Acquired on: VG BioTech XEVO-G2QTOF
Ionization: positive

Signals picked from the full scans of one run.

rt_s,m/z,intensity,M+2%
364,546.306,8.8e2,-
364,1045.494,7.6e2,-
364,1087.483,6.1e2,-
364,546.301,5.8e2,-
364,560.300,7.1e2,-
364,1044.455,5.7e2,-
364,559.291,6.9e2,-
364,543.279,6.3e2,-
364,549.320,6.2e2,-
365,558.289,1.9e3,-
366,501.253,6.1e2,-
366,441.301,7.0e2,-
366,453.265,6.5e2,-
366,541.214,7.0e2,-
366,112.018,5.8e2,-
366,467.229,1.1e3,-
366,453.271,5.7e2,-
367,467.247,8.9e2,-
367,649.423,6.4e2,-
367,453.261,6.0e2,-
367,989.528,5.8e2,-
367,449.226,9.7e2,-
367,201.164,6.5e2,-
367,158.961,7.5e2,-
367,553.248,9.1e2,-
367,567.238,7.8e2,-
368,649.414,6.8e2,-
368,525.227,6.4e2,-
368,504.296,1.0e3,-
368,487.259,6.6e2,-
368,532.326,1.3e3,-
368,974.545,6.5e2,-
368,990.520,6.2e2,-
368,265.157,9.2e2,-
369,488.211,6.1e2,-
369,989.528,6.0e2,-
369,470.253,5.9e2,-
369,449.232,1.4e3,-
369,973.529,1.4e3,-
369,265.160,6.9e2,-
369,487.273,7.9e2,-
369,267.174,1.1e3,-
369,309.185,1.1e3,-
369,504.290,7.5e2,-
369,973.503,6.7e2,-
369,431.220,9.8e2,-
369,656.287,6.6e2,-
369,467.240,1.8e3,-
370,452.248,1.0e3,-
370,487.266,8.0e2,-
370,433.237,7.0e2,-
370,487.277,6.5e2,-
370,1053.484,9.0e2,-
370,433.234,7.9e2,-
370,483.326,5.9e2,-
370,203.179,1.7e3,-
370,531.212,6.1e2,-
371,569.215,9.9e2,-
371,505.219,9.7e2,-
371,687.331,1.6e3,-
371,690.352,9.4e2,-
371,1053.497,6.1e2,-
371,407.293,1.4e3,-
371,171.101,1.1e3,-
371,441.293,1.1e3,-
371,443.315,1.8e3,-
371,379.334,6.6e2,-
371,689.348,2.1e3,-
371,425.303,2.0e3,-
371,379.339,7.4e2,-
371,1133.448,6.6e2,-
372,423.288,1.8e3,-
372,433.235,7.4e2,-
372,391.263,6.2e2,-
372,301.216,1.8e3,-
372,517.226,1.8e3,12
372,505.227,8.6e2,-
372,535.236,2.1e3,-
372,203.180,9.0e2,-
372,419.258,6.5e2,-
373,689.329,5.8e2,-
373,301.218,1.4e3,-
373,437.269,1.6e3,-
373,536.242,7.1e2,-
373,1005.518,7.7e2,-
373,1055.504,1.3e3,-
373,469.247,7.6e2,-
373,1058.545,5.8e2,-
373,301.180,6.8e2,-
374,472.284,8.8e2,-
374,1057.513,2.0e3,-
374,1041.523,1.0e3,-
374,451.255,8.2e2,-
374,1056.498,7.6e2,-
374,435.253,2.1e3,-
374,1071.497,2.1e3,-
374,449.233,1.6e3,-
374,486.262,1.2e3,-
374,1058.504,1.0e3,-
374,1073.515,6.2e2,-
374,1039.501,1.0e3,-
374,365.141,6.2e2,-
374,1053.495,6.2e2,-
374,515.210,5.9e2,-
374,1072.502,1.4e3,-
374,533.218,9.8e2,-
374,451.233,6.4e2,-
374,267.175,1.0e3,-
376,436.257,6.1e2,-
376,586.271,6.1e2,-
376,472.285,6.4e2,-
376,471.261,1.0e3,-
377,453.259,9.4e2,-
377,600.298,1.1e3,-
377,261.221,8.4e2,-
377,505.184,7.0e2,-
377,485.257,6.5e2,-
378,567.234,7.4e2,-
378,363.125,6.8e2,-
378,471.286,6.4e2,-
378,709.381,6.4e2,-
378,567.225,8.5e2,-
378,441.298,7.2e2,-
379,423.289,1.7e3,-
379,257.188,6.3e2,-
379,549.214,1.1e3,-
379,441.300,6.3e2,-
379,471.271,1.0e3,-
380,423.299,9.4e2,-
380,469.257,8.9e2,-
380,551.244,6.3e2,-
380,423.288,1.3e3,-
380,469.247,5.6e2,-
380,499.334,6.2e2,-
381,454.274,7.1e2,-
381,158.961,6.9e2,-
381,978.571,7.1e2,-
381,441.302,6.0e2,-
381,506.310,1.0e3,-
381,435.253,7.9e2,-
381,425.306,7.1e2,-
381,471.274,1.7e3,-
381,977.567,9.8e2,-
381,534.345,1.1e3,-
381,506.319,7.5e2,-
381,978.555,5.6e2,-
382,203.180,1.1e3,-
382,471.281,8.1e2,-
382,992.542,6.4e2,-
383,265.165,7.2e2,-
383,975.543,1.3e3,-
383,453.257,1.9e3,-
383,1011.464,6.2e2,-
383,990.557,1.1e3,-
383,323.200,1.2e3,-
384,471.272,7.2e2,-
384,284.172,1.1e3,-
384,470.262,1.9e3,-
384,956.522,8.7e2,-
384,416.230,7.2e2,-
384,304.120,7.1e2,-
384,974.535,2.0e3,-
384,1011.477,1.4e3,36
384,614.309,9.5e2,-
384,203.179,7.5e2,-
384,991.550,5.6e2,-
384,525.229,1.4e3,-
384,919.499,7.2e2,-
384,992.558,5.7e2,-
384,955.521,1.5e3,-
384,937.509,1.2e3,-
384,1011.491,1.2e3,42
384,269.190,1.4e3,-
384,265.158,1.5e3,-
384,613.314,8.2e2,-
384,533.331,6.4e2,-
384,530.310,5.8e2,-
385,525.222,1.4e3,-
385,990.577,7.6e2,-
385,435.246,7.0e2,-
385,284.175,1.1e3,-
385,435.254,7.1e2,-
385,516.213,1.3e3,-
385,471.271,5.6e2,-
385,973.526,1.4e3,-
385,990.536,7.5e2,-
386,1011.501,6.7e2,-
386,505.309,5.8e2,-
386,149.132,1.1e3,-
386,453.155,6.2e2,-
386,435.259,7.3e2,-
386,974.518,5.9e2,-
386,158.961,9.6e2,-
386,432.222,1.1e3,-
386,471.262,5.9e2,-
386,453.152,8.0e2,-
386,424.292,6.6e2,-
386,467.239,5.5e2,-
387,405.280,1.7e3,-
387,453.264,1.2e3,-
